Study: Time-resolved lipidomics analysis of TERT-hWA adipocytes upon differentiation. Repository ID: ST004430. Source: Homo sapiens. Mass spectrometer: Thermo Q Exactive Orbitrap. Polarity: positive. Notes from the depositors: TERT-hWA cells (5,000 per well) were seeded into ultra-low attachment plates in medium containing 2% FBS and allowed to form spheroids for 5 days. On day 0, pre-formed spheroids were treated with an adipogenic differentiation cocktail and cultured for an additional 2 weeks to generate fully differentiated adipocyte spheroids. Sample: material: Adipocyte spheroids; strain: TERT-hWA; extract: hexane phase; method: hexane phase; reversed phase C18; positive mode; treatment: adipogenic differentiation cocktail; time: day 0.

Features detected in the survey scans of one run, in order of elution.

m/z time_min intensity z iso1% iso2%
255.0591 12.35 2.4e5 - - -
624.2374 12.57 3.7e6 1 59 40
569.4344 12.57 5.4e5 1 37 -
671.4871 12.57 4.3e5 1 39 -
666.5318 12.57 4.3e5 1 43 -
576.5362 12.57 3.0e5 - - -
549.5084 12.57 2.5e5 - - -
694.5630 12.57 2.1e5 1 45 -
610.5407 12.83 6.9e6 1 38 8
605.5854 12.83 4.0e6 1 39 8
436.3429 12.83 1.7e6 1 30 5
626.5145 12.83 1.3e6 1 40 10
633.6165 12.83 5.4e5 1 41 -
609.5345 12.83 4.1e5 - - -
570.5472 12.83 3.7e5 1 42 -
712.6097 12.83 2.9e5 1 50 -
604.5794 12.83 2.3e5 - - -
717.5650 12.88 3.4e5 1 52 -
579.4185 12.97 2.4e5 1 36 -
563.4443 13.01 1.3e6 1 36 -
586.5204 13.01 4.6e5 1 41 -
533.4582 13.01 1.9e5 - - -
558.4883 13.05 1.4e6 1 43 10
369.3519 13.05 9.0e5 1 30 -
775.5302 13.05 2.1e5 1 45 -
569.4335 13.10 1.6e7 1 40 8
553.4593 13.10 9.5e6 1 39 7
562.5200 13.10 1.4e6 1 43 14
590.5522 13.10 4.6e5 1 43 -
1078.9742 13.10 2.6e5 1 60 -
548.5047 13.14 2.3e8 1 39 8
576.5354 13.14 2.6e7 1 41 9
475.4153 13.14 7.8e6 1 34 6
531.4784 13.14 3.5e6 1 35 7
419.3524 13.14 1.7e6 1 33 -
703.4725 13.14 5.9e5 1 68 -
492.4415 13.14 5.7e5 1 43 -
804.5922 13.14 3.0e5 1 61 -
535.4743 13.14 2.8e5 1 43 -
407.2948 13.19 5.3e5 1 25 -
758.2223 13.23 6.2e6 1 77 57
599.4650 13.37 2.4e5 - - -
594.5100 13.37 2.0e5 1 38 -
734.4788 13.41 4.4e5 1 56 -
716.4679 13.41 4.2e5 1 32 -
762.5101 13.41 3.3e5 1 54 -
565.5676 13.50 6.6e6 1 40 8
587.5492 13.50 3.8e6 1 42 8
610.6254 13.50 1.9e6 1 44 10
643.5279 13.50 3.9e5 1 41 -
666.6881 13.50 3.8e5 1 44 -
638.5726 13.50 3.1e5 1 44 -
603.5230 13.50 3.0e5 1 38 -
818.1895 13.59 2.1e5 1 77 61
612.5573 13.59 1.9e5 1 52 -
617.5124 13.64 3.2e5 1 39 -
529.4626 13.68 6.6e5 1 39 -
591.4967 13.73 2.1e5 1 40 -
372.0665 13.82 2.7e5 - - -
698.2560 13.86 6.8e6 1 67 49
538.3817 14.13 2.2e5 - - -
832.2412 14.39 2.2e6 1 77 64
317.1154 14.39 2.3e5 1 21 -
647.4596 14.44 5.3e7 1 47 11
429.2409 14.44 9.1e5 1 27 7
701.4098 14.44 3.7e5 1 60 16
780.5935 14.48 1.1e6 1 64 18
808.6248 14.48 6.8e5 1 56 17
801.5227 14.48 6.8e5 1 55 17
685.4367 14.48 4.7e5 1 48 12
351.0998 14.48 3.2e5 - - -
544.4737 14.48 2.0e5 1 33 -
785.5484 14.52 7.6e5 1 58 15
868.5887 14.66 6.8e5 1 57 21
873.5440 14.66 3.8e5 1 65 -
778.5783 14.80 4.4e6 1 58 -
783.5334 14.80 1.9e6 1 58 -
806.6094 14.80 1.8e6 1 58 -
799.5074 14.80 1.1e6 1 56 -
761.5517 14.80 3.1e5 1 50 24
772.2751 14.97 3.0e6 1 73 58
593.5991 15.06 1.3e6 1 41 9
615.5810 15.06 7.9e5 1 42 9
638.6572 15.06 3.3e5 1 49 -
619.5285 15.20 2.1e5 1 36 -
670.6123 15.28 2.3e5 1 48 -
906.2610 15.37 5.6e5 1 82 78
644.5965 15.73 2.4e5 1 41 -
798.6257 15.87 5.0e5 1 53 14
803.5804 15.91 3.7e5 1 55 -
751.6248 15.95 2.5e6 1 57 15
773.6066 15.95 1.5e6 1 54 16
796.6826 15.95 7.9e5 1 66 18
733.6137 15.95 4.0e5 1 53 -
846.2938 16.05 5.9e5 1 74 66
799.5074 16.05 3.6e5 1 57 -
778.5780 16.05 3.3e5 1 70 -
783.5335 16.05 2.8e5 1 63 -
980.2797 16.27 2.5e5 1 95 83
529.4627 16.45 5.2e5 1 44 -
